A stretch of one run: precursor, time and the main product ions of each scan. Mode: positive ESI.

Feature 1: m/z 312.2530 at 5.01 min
109.1013 2
126.0915 2
138.1279 4
142.1227 3
168.1385 19
186.1490 100
276.2322 53
277.1072 3
277.1433 3
294.1337 4
294.2426 47
295.1169 3
295.1539 3
312.2521 25

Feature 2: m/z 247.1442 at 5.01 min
145.1008 4
147.0551 4
159.1169 6
173.0961 3
174.0915 15
174.1279 10
176.1070 5
187.1119 5
188.1071 5
202.1228 100
212.1075 8
229.1340 4
230.1178 31
247.1449 76

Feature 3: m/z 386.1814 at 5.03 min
245.1171 28
259.1337 24
273.1128 25
277.1440 20
287.1286 30
291.1233 31
305.1388 49
319.1183 20
323.1498 40
333.1338 55
337.1294 21
351.1071 21
351.1451 100
369.1553 53

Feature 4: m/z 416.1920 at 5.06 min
257.1174 38
275.1299 46
289.1453 39
303.1246 54
317.1403 62
321.1355 53
331.1198 36
335.1141 40
335.1510 67
345.1359 39
349.1306 41
353.1625 47
363.1463 95
381.1573 100

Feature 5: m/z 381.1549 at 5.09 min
215.1069 39
229.1222 42
257.1170 42
271.1331 46
285.1124 37
289.1436 36
299.1277 48
303.1242 37
317.1387 63
335.1496 42
345.1333 45
349.1364 43
363.1469 68
381.1565 100

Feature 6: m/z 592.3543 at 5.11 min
87.0442 6
89.0598 41
99.0441 1
117.0547 100
117.0912 2
131.0705 2
133.0860 29
161.0810 11
177.1121 9
221.1387 2
249.1329 1
447.3466 1
575.3263 2

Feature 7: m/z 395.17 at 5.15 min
157.1012 35
229.1220 41
271.1045 44
271.1335 46
285.1478 37
299.1003 41
313.1432 44
317.1409 36
331.1192 38
331.1601 50
359.1497 49
363.1530 50
377.1624 63
395.1715 100

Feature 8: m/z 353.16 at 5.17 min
127.0756 53
173.0960 39
201.0911 45
215.1067 51
229.1223 54
243.1379 46
257.1178 47
271.1330 57
275.1267 46
289.1437 70
307.1543 41
317.1385 91
335.1498 92
353.1600 100

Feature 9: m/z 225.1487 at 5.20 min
85.0285 99
99.0441 40
107.0856 22
109.0649 15
121.1012 14
123.0805 15
123.1168 72
125.0961 10
149.0962 12
151.0755 15
167.1068 21
183.1380 17
207.1381 100
225.1483 32

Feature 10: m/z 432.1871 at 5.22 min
273.1119 54
291.1232 65
305.1381 50
319.1174 80
333.1331 78
337.1277 69
347.1126 52
351.1444 90
361.1274 49
365.1230 73
369.1551 56
379.1346 88
383.1328 60
397.1489 100

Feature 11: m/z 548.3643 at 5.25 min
81.0701 17
87.0442 18
89.0598 100
99.0805 39
107.0703 5
133.0860 71
143.1067 23
177.1122 20
187.1329 19
231.1591 4
239.1489 6
249.1694 4
283.1749 7
531.3376 23

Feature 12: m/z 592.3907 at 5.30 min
81.0701 11
87.0442 19
89.0598 100
99.0805 33
107.0703 5
131.0703 5
133.0860 60
143.1069 5
175.0967 3
177.1123 16
187.1330 18
371.2283 6
447.3474 3
575.3641 19

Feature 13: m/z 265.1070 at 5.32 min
145.1012 4
149.0235 100
159.0803 3
159.1169 4
161.0600 6
187.1116 4
189.0547 4
205.1227 5
207.0654 29
219.1015 3
219.1365 4
233.0944 7
247.1321 5
265.1076 26

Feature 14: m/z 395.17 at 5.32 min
215.1069 36
253.1219 39
257.1180 37
271.1332 46
285.1487 41
299.1278 39
313.1433 43
317.1393 43
331.1232 34
331.1553 48
359.1488 52
363.1534 53
377.1604 60
395.1715 100

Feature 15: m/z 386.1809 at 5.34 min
245.1176 29
259.1334 26
273.1122 31
287.1279 28
291.1230 38
305.1384 57
319.1180 27
323.1491 46
333.1333 54
333.1701 25
337.1287 34
351.1443 100
351.1819 23
369.1551 53

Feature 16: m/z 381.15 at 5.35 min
171.1166 36
215.1072 39
229.1225 42
257.1172 47
271.1333 50
299.1273 38
299.1636 36
303.1242 46
317.1388 53
345.1334 49
345.1701 37
349.1372 59
363.1416 73
381.1548 100

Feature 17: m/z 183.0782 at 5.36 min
98.9841 100
116.9947 1
127.0154 40
155.0468 13
183.0781 2

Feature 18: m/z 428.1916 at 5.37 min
241.1227 27
287.1275 41
301.1431 38
315.1224 40
329.1384 42
333.1330 48
347.1490 72
361.1282 39
365.1600 49
375.1438 69
375.1819 35
379.1391 38
393.1542 100
411.1666 47

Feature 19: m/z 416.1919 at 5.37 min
243.1021 33
257.1182 35
275.1278 45
303.1226 45
317.1381 41
321.1330 59
335.1487 71
345.1328 33
349.1284 53
353.1600 45
363.1440 73
367.1391 38
381.1542 100
399.1674 36

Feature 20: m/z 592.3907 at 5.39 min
81.0701 16
87.0442 19
89.0598 100
99.0805 34
107.0703 4
131.0704 4
133.0860 72
143.1068 18
177.1123 19
187.1330 19
231.1591 3
239.1492 5
283.1749 4
575.3643 15

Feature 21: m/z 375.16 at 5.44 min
199.1247 8
200.0947 10
213.1025 10
227.1202 20
241.0971 10
255.1131 100
273.1234 45
283.1077 73
287.1390 93
301.1179 18
315.1330 38
329.1479 34
347.1606 42
357.1384 19

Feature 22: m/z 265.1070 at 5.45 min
133.1013 11
145.1015 12
149.0235 100
159.0806 15
159.1174 11
161.0962 10
177.0907 11
187.1120 12
205.0855 14
205.1219 14
207.0655 44
219.1352 10
247.1320 22
265.1081 31

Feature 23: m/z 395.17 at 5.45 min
164.0706 97
196.0970 68
229.1222 41
253.1240 37
257.1177 45
271.1333 48
285.1487 41
299.1280 46
313.1431 43
317.1391 46
331.1547 61
359.1492 66
377.1616 90
395.1703 100

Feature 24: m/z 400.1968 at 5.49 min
81.0701 48
89.0598 50
99.0805 50
133.0860 45
143.1067 40
287.1285 37
301.1440 35
305.1391 39
319.1545 53
333.1340 34
347.1497 61
365.1227 41
365.1608 100
383.1711 42

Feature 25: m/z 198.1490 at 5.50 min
83.0857 1
108.0808 1
109.1012 5
110.0965 6
136.0217 8
137.0960 3
138.0912 4
151.0088 3
152.1435 22
170.1540 3
179.9937 8
180.1384 66
182.9809 1
198.1488 100

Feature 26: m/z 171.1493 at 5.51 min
83.0855 13
89.0708 81
171.1490 100

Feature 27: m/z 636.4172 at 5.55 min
81.0701 9
87.0442 16
89.0598 100
99.0805 20
113.0961 4
131.0704 5
133.0860 92
143.1068 12
151.0966 4
177.1123 21
187.1330 6
195.1227 5
231.1594 9
619.3903 7

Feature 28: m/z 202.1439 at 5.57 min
79.0545 6
81.0700 3
83.0857 10
93.0699 4
97.1013 31
107.0856 29
124.1122 9
125.0962 48
135.0805 24
142.1228 14
152.1071 7
153.0911 21
170.1177 100
171.1017 4

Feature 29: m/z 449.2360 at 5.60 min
107.0857 2
109.0646 3
119.0856 2
121.0649 3
173.0963 3
215.1071 3
269.1173 3
279.1368 2
371.1509 3
403.1772 2
417.1615 3
431.1663 5
447.3467 3
449.2345 100

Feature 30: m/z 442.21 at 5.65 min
241.1234 31
283.1326 36
315.1221 32
329.1383 43
343.1543 54
347.1493 41
361.1647 58
375.1453 43
379.1790 38
389.1606 62
393.1575 31
407.1308 41
407.1748 100
425.1867 46

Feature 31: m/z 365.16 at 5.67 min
199.1122 42
213.1279 43
241.1230 51
255.1387 43
259.1326 41
273.1491 38
287.1284 44
301.1149 39
301.1442 58
319.1545 49
329.1385 55
333.1396 40
347.1504 72
365.1589 100

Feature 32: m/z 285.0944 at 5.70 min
93.0700 17
119.0858 20
139.0755 23
161.0960 15
165.0912 24
181.1222 15
189.0910 17
193.0860 13
195.1382 15
203.1435 16
207.1017 20
221.1535 16
225.0764 23
285.0946 100

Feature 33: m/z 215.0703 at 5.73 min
81.0699 1
95.0855 4
105.0700 1
109.0647 1
119.0856 1
121.0285 100
123.0804 5
137.0960 1
151.0392 3
151.0754 6
155.0706 2
165.0911 1
183.0656 2
215.0704 49

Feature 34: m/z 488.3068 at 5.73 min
81.0702 7
87.0442 10
89.0598 66
99.0805 34
117.0547 100
133.0860 49
143.1068 5
161.0810 9
177.1123 14
179.0915 5
195.1226 6
223.1172 4
447.3473 4
471.2799 17

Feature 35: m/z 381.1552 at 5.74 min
136.0758 90
171.1168 37
201.0910 37
215.1071 48
229.1222 42
257.1176 52
285.1146 38
303.1226 50
317.1389 50
317.1751 38
345.1700 45
363.1444 64
363.1810 47
381.1528 100

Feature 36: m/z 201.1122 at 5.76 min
79.0545 6
81.0701 9
95.0856 22
105.0700 19
109.0648 2
123.0805 92
125.0598 5
127.0756 2
133.0649 6
141.0910 6
151.0755 100
169.0862 7
183.1018 7
187.0966 2

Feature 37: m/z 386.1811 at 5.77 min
190.1590 79
245.1174 40
259.1327 31
273.1119 41
287.1273 32
291.1225 41
305.1379 56
319.1174 29
323.1488 47
333.1328 54
333.1694 33
337.1276 37
351.1436 100
369.1541 54

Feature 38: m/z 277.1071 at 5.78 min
121.0285 100
121.0647 8
123.0441 20
135.0805 12
161.0961 6
171.0804 8
183.0654 11
189.0911 17
213.0913 6
217.0860 31
217.1227 5
231.1018 21
259.0970 22
277.1078 7

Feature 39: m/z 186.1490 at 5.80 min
81.0701 7
91.0544 24
93.0700 22
95.0856 74
100.0757 6
109.1013 78
112.1125 6
119.0857 54
126.0549 4
134.0966 15
136.1122 9
137.0963 95
154.1228 33
186.1493 100

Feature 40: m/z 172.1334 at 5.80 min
81.0701 5
83.0857 5
88.0395 4
89.0711 6
90.0744 3
91.0543 3
93.0699 2
95.0856 7
109.1013 100
111.0805 4
119.0857 7
137.0961 7
155.1068 13
172.1338 3

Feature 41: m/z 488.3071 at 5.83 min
81.0701 20
87.0442 16
89.0599 73
99.0806 28
117.0547 100
133.0860 60
143.1068 28
177.1126 10
187.1329 15
195.1225 4
231.1592 8
375.1437 5
447.3474 6
471.2805 9

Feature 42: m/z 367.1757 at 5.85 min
139.0754 49
157.1017 45
171.1173 46
187.1120 47
215.1069 47
229.1217 46
243.1380 57
271.1332 53
285.1485 50
289.1435 51
303.1594 58
331.1543 67
349.1658 77
367.1753 100

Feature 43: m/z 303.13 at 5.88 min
129.0183 12
135.0804 4
157.0132 7
185.0816 5
212.1075 5
214.1246 4
215.0832 5
229.1015 4
229.1352 13
243.1137 28
257.1288 81
285.1233 100
285.1474 4
303.1313 17

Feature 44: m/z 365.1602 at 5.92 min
241.1226 34
255.1380 32
259.1321 37
283.1330 30
287.1278 38
301.1435 39
305.1389 36
319.1541 37
329.1382 36
329.1752 30
333.1388 30
347.1494 53
347.1857 36
365.1593 100

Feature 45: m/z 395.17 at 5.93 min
119.0857 33
187.1119 38
215.1073 35
243.1384 41
271.1329 43
285.1485 49
299.1273 41
313.1437 39
317.1387 51
331.1548 57
359.1463 52
363.1466 39
377.1605 71
395.1693 100

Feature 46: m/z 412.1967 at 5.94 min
271.1331 28
285.1486 24
289.1433 22
299.1273 26
303.1591 22
313.1430 29
317.1380 35
331.1537 56
345.1335 23
349.1645 40
359.1487 49
363.1443 32
377.1593 100
395.1710 58

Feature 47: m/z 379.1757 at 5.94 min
157.1013 36
171.1171 36
227.1075 31
241.1223 34
255.1373 34
269.1521 34
283.1332 32
297.1486 37
301.1436 37
315.1590 58
333.1704 37
343.1540 40
361.1656 63
379.1759 100

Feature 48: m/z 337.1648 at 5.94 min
145.1015 32
157.1010 34
171.1170 38
199.1117 30
203.1072 35
213.1274 33
231.1376 35
245.1534 33
259.1331 37
273.1489 49
291.1591 33
301.1433 39
319.1543 64
337.1649 100

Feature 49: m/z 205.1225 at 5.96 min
105.0700 1
117.0700 1
119.0857 1
121.1012 1
131.0857 1
135.1169 2
144.0934 1
145.1013 4
159.1170 6
163.1119 3
172.0884 1
177.1274 2
187.1119 11
205.1225 100

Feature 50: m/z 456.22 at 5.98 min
109.0649 48
315.1217 48
315.1590 53
343.1545 66
347.1493 57
361.1668 53
375.1398 57
375.1851 59
393.1491 62
403.1786 100
407.1239 49
421.1465 88
421.1962 95
439.1484 51

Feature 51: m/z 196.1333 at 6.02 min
95.0856 2
105.0701 3
107.0856 3
113.9638 2
122.0968 3
133.0650 2
136.0755 2
150.0915 11
150.1271 3
152.1067 2
164.0699 2
164.1072 11
178.1228 98
196.1334 100

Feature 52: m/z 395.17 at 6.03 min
119.0856 30
211.1119 31
229.1219 35
257.1175 33
271.1331 41
285.1482 33
299.1279 31
313.1435 34
317.1388 45
331.1541 41
349.1660 33
359.1488 41
377.1593 65
395.1695 100

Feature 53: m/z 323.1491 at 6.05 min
145.1012 30
157.1014 35
171.1171 32
203.1068 31
217.1223 39
231.1016 30
231.1374 31
245.1173 37
259.1333 40
277.1439 35
287.1278 33
305.1388 60
305.1747 36
323.1486 100

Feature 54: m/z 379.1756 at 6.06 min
171.1170 28
213.1274 30
227.1071 32
255.1382 39
269.1536 32
283.1331 31
287.1643 28
297.1485 35
301.1437 39
315.1591 51
333.1712 35
343.1547 43
361.1653 61
379.1749 100

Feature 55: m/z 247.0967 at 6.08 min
107.0493 8
113.0598 100
121.0285 25
131.0856 10
135.0805 68
145.0649 10
153.0547 9
159.0806 49
187.0755 71
188.0834 34
215.0705 40
219.1018 17
233.0810 17
247.0964 63

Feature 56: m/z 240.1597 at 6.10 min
106.0651 8
108.0808 5
120.0807 6
134.0601 16
138.0914 50
148.0756 33
165.1278 4
166.0862 23
176.1067 9
180.1020 100
191.1069 6
194.0811 5
208.0972 27
208.1333 28

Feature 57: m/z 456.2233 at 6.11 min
89.0597 55
255.1388 53
343.1540 78
357.1324 52
357.1714 57
361.1664 67
375.1405 69
375.1845 66
389.1623 71
403.1786 93
407.1777 64
421.1373 100
421.1964 91
439.1498 51

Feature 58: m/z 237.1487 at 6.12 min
107.0856 4
111.0207 5
119.0856 4
121.0648 6
131.0855 5
135.0805 6
137.0598 5
139.0756 4
159.1170 27
163.0755 10
177.1275 10
181.0860 14
219.1382 10
237.1487 100

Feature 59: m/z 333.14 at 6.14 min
228.0896 8
240.0888 11
241.0972 8
255.1133 34
259.1086 10
269.1538 8
273.1235 79
283.1077 28
287.1648 7
288.1230 10
301.1181 100
315.1302 9
315.1596 16
333.1399 35

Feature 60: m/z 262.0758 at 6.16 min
121.1014 2
165.0236 1
167.1069 4
216.1040 1
217.0545 2
227.1272 1
230.0814 1
230.1182 1
234.0810 50
244.0625 1
244.0955 2
244.1334 2
244.2066 2
262.0759 100

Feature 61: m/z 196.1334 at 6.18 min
105.0700 3
107.0856 2
108.0810 1
122.0967 2
133.0649 2
136.0757 11
150.0914 10
150.1277 4
152.1071 2
163.0991 1
164.0707 16
164.1070 5
178.1228 100
196.1333 80

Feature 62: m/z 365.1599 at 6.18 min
99.0441 47
157.1012 32
199.1116 38
227.1072 32
241.1230 33
255.1379 33
259.1320 32
301.1437 48
319.1541 38
329.1382 31
333.1406 30
347.1493 56
347.1865 38
365.1585 100

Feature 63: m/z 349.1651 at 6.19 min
145.1011 23
150.0550 28
157.1013 23
171.1171 24
173.0959 22
187.1117 24
243.1375 25
257.1535 32
271.1336 27
285.1490 47
303.1593 34
313.1437 31
331.1542 62
349.1650 100

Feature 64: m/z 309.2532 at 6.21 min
101.0598 5
119.0855 5
159.1170 5
161.0962 5
175.1124 4
189.0914 5
203.1067 5
231.1014 4
231.1375 4
245.1169 4
245.1541 5
273.1485 4
291.1589 6
309.2535 100

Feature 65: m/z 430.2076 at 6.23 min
89.0598 56
99.0442 100
271.1330 50
275.1278 48
289.1432 53
317.1385 69
331.1542 50
335.1492 85
345.1335 54
349.1650 77
363.1437 81
377.1581 77
381.1559 69
395.1717 100

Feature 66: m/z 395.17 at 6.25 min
159.1168 31
171.1170 30
211.1124 35
239.1082 32
243.1376 31
271.1330 47
285.1487 36
299.1271 44
313.1431 36
317.1384 46
331.1541 54
359.1477 39
377.1574 55
395.1698 100

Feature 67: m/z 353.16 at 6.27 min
133.1013 46
145.1010 48
175.1121 52
187.1121 47
215.1072 49
229.1226 61
247.1330 50
257.1180 47
275.1280 61
289.1433 53
317.1382 48
317.1748 46
335.1485 79
353.1586 100

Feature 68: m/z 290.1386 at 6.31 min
133.0284 10
135.0441 10
141.0700 3
181.1016 2
183.1170 11
194.0727 3
209.0964 100
211.1119 23
223.0964 3
227.1070 30
255.1015 43
258.1125 5
273.1121 87
290.1393 7

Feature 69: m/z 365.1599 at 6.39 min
157.1013 27
171.1168 26
199.1118 28
241.1222 28
259.1333 28
287.1281 34
301.1434 30
301.1791 29
319.1543 29
329.1380 32
329.1753 33
347.1489 41
347.1860 32
365.1585 100

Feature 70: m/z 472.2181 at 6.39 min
89.0596 67
99.0439 63
117.0546 72
131.0704 58
317.1381 53
359.1486 66
377.1612 81
387.1411 54
391.1762 84
405.1525 71
419.1655 71
423.1655 65
437.1812 100
447.3463 53

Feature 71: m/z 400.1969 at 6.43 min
204.1749 100
245.1172 24
259.1331 30
287.1276 35
301.1433 25
305.1380 40
319.1537 44
323.1489 24
333.1330 37
337.1648 39
347.1488 42
351.1442 47
365.1592 80
383.1699 39

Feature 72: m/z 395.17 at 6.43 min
173.0960 26
211.1125 28
215.1069 26
229.1223 27
243.1380 27
257.1177 30
271.1332 39
285.1485 26
289.1432 29
299.1280 29
317.1389 30
331.1539 38
377.1562 43
395.1685 100

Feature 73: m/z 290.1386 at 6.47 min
133.0284 8
135.0441 9
141.0699 3
181.1014 3
183.0810 3
183.1170 13
194.0726 4
209.0964 100
211.1119 31
227.1069 34
237.0915 4
255.1016 54
273.1121 73
290.1392 6

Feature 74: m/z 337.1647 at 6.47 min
107.0857 31
119.0856 33
157.1011 34
173.0962 30
189.0911 34
217.1219 31
231.1382 43
245.1529 33
259.1325 43
273.1487 52
291.1587 37
301.1435 40
319.1540 72
337.1641 100

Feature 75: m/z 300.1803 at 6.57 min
107.0856 8
113.0598 10
123.0805 5
125.0962 6
153.0909 5
181.0861 20
181.1221 10
205.1225 8
207.1018 8
223.1332 36
225.1123 24
247.1331 8
265.1435 42
283.1539 100

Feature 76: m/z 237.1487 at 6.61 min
93.0700 4
109.0648 4
121.0648 5
131.0856 5
135.0805 5
137.0598 4
159.1170 23
163.0754 8
177.0912 4
177.1268 8
181.0860 13
205.1343 5
219.1381 10
237.1485 100

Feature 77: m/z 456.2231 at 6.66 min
107.0855 48
117.0545 43
315.1590 45
329.1382 54
343.1544 84
357.1703 49
361.1653 65
375.1811 69
389.1614 80
403.1742 77
407.1741 90
421.1449 46
421.1904 100
439.2000 52

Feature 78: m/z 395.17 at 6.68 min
119.0858 34
199.1119 32
211.1125 34
215.1064 41
239.1071 30
243.1376 30
271.1329 33
299.1284 31
317.1382 42
331.1536 36
345.1336 31
359.1874 30
377.1553 55
395.1670 100

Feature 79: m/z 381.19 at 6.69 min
109.0651 46
117.0546 68
133.1012 45
157.1014 43
159.1172 44
199.1123 44
257.1541 50
285.1487 50
303.1591 58
317.1388 43
317.1750 56
345.1694 59
363.1832 68
381.1897 100

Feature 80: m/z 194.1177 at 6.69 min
94.0650 1
107.0490 1
120.0806 1
122.0965 10
135.0442 7
138.0554 1
138.0911 1
148.0752 1
150.0550 5
150.1277 1
165.0785 12
166.0864 6
179.0941 1
194.1176 100

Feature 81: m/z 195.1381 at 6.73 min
93.0700 17
107.0856 24
111.0804 14
119.0856 20
121.1013 77
135.0805 22
135.1169 18
137.0963 100
149.0235 17
149.1327 22
153.0912 17
177.0914 13
177.1274 30
195.1383 36

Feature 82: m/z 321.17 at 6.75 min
119.0855 28
133.1014 27
145.1014 31
159.1169 34
171.1168 32
173.0960 33
215.1071 28
229.1220 28
243.1381 31
257.1541 34
275.1646 32
285.1488 33
303.1590 61
321.1693 100

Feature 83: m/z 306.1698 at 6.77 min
93.0700 9
105.0699 2
149.0598 17
151.0755 16
197.1326 9
199.1484 4
215.1433 16
225.1277 17
227.1432 8
243.1381 26
253.1223 5
271.1329 100
289.1434 74
306.1727 3

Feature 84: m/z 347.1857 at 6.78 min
107.0856 29
111.0443 28
157.1012 28
171.1170 32
213.1277 34
227.1052 27
255.1377 27
269.1525 31
283.1693 71
301.1796 33
311.1642 65
329.1390 32
329.1751 86
347.1854 100

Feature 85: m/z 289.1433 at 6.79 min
93.0700 35
105.0699 14
149.0599 42
151.0757 38
157.1016 13
197.1327 27
215.1434 45
225.1279 35
227.1436 17
243.1381 59
257.1311 15
271.1331 100
271.1687 20
289.1431 85

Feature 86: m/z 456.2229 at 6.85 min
89.0599 57
107.0855 47
297.1483 45
301.1438 53
315.1588 47
329.1389 45
343.1543 78
361.1653 65
371.1492 58
375.1808 57
403.1727 61
407.1747 64
421.1892 100
447.3480 53

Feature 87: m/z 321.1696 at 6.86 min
123.0804 73
127.0390 52
135.0805 34
137.0962 50
147.0805 48
173.0963 45
201.1276 37
243.1381 57
257.1537 36
261.1482 41
285.1485 61
289.1438 51
303.1590 68
321.1692 100

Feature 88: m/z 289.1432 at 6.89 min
93.0700 86
105.0699 22
107.0855 29
149.0600 21
151.0756 44
171.1166 21
183.1169 21
197.1328 27
215.1432 53
225.1277 43
243.1377 66
271.1332 79
271.1691 28
289.1436 100

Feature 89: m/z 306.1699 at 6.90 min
85.0285 6
93.0699 22
105.0698 5
107.0855 5
121.0648 5
149.0599 7
151.0755 20
197.1326 8
215.1434 14
225.1279 14
243.1380 22
271.1328 69
289.1433 100
306.1741 6

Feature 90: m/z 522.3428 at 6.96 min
81.0699 3
93.0697 6
95.0490 3
99.0440 4
107.0858 4
109.0649 4
110.0965 48
135.0808 4
416.3175 7
434.3258 15
447.3466 4
486.3187 5
504.3337 17
522.3425 100

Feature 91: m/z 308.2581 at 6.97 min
84.0809 6
86.0602 7
87.0442 16
98.0601 17
102.0551 10
104.0707 66
116.0707 44
152.1072 6
170.1177 44
172.1334 44
184.1334 22
238.1804 37
240.1960 93
308.2584 100

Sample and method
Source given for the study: environmental samples
Instrument: Q Exactive
Study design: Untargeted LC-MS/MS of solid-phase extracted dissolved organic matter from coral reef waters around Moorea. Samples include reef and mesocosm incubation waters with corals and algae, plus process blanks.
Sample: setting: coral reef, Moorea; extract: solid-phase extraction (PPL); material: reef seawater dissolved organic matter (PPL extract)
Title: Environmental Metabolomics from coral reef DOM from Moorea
